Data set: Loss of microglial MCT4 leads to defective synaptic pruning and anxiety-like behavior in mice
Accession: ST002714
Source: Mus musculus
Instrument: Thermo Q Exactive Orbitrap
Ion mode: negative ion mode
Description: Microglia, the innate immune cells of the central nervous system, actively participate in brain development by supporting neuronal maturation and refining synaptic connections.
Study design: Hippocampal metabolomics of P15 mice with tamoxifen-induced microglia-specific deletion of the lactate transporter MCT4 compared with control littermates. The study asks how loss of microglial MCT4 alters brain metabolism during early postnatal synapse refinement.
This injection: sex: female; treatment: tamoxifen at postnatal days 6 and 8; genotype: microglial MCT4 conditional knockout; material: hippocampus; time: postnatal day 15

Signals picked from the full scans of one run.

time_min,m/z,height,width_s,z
4.03,145.889,4.4e3,8,-
4.03,154.994,3.7e3,4,-
4.04,116.933,3.9e4,3,-
4.04,194.896,1.5e4,14,-
4.04,173.008,5.9e3,11,-
4.04,256.902,4.1e3,6,-
4.04,83.032,3.8e3,8,-
4.04,235.100,3.6e3,3,-
4.04,194.890,3.5e3,3,-
4.05,244.939,2.2e4,19,-
4.05,259.818,8.5e3,14,-
4.05,125.899,8.0e3,3,-
4.05,145.086,5.8e3,17,-
4.05,353.882,5.4e3,9,-
4.05,134.016,3.9e3,3,-
4.05,370.867,3.8e3,3,-
4.05,83.049,3.2e3,4,-
4.06,119.060,1.0e4,27,-
4.06,188.887,5.1e3,29,-
4.07,136.963,6.7e3,6,-
4.07,242.867,4.8e3,30,-
4.07,258.818,4.5e3,3,-
4.07,139.039,4.5e3,7,-
4.08,341.795,2.4e4,10,-
4.08,356.881,9.0e3,12,-
4.08,186.899,4.2e3,3,-
4.08,155.106,3.5e3,11,-
4.08,342.798,5.1e4,10,1
4.08,336.795,5.0e4,10,-
4.08,85.006,6.1e3,11,-
4.08,187.888,5.1e3,33,-
4.09,338.795,9.5e4,10,-
4.10,337.796,9.3e4,10,-
4.10,396.761,6.7e3,7,-
4.10,131.035,6.3e3,7,-
4.10,332.803,4.0e3,7,-
4.10,78.965,3.3e3,5,-
4.11,334.797,7.3e4,10,1
4.11,339.796,6.4e4,10,-
4.11,398.761,9.7e3,10,-
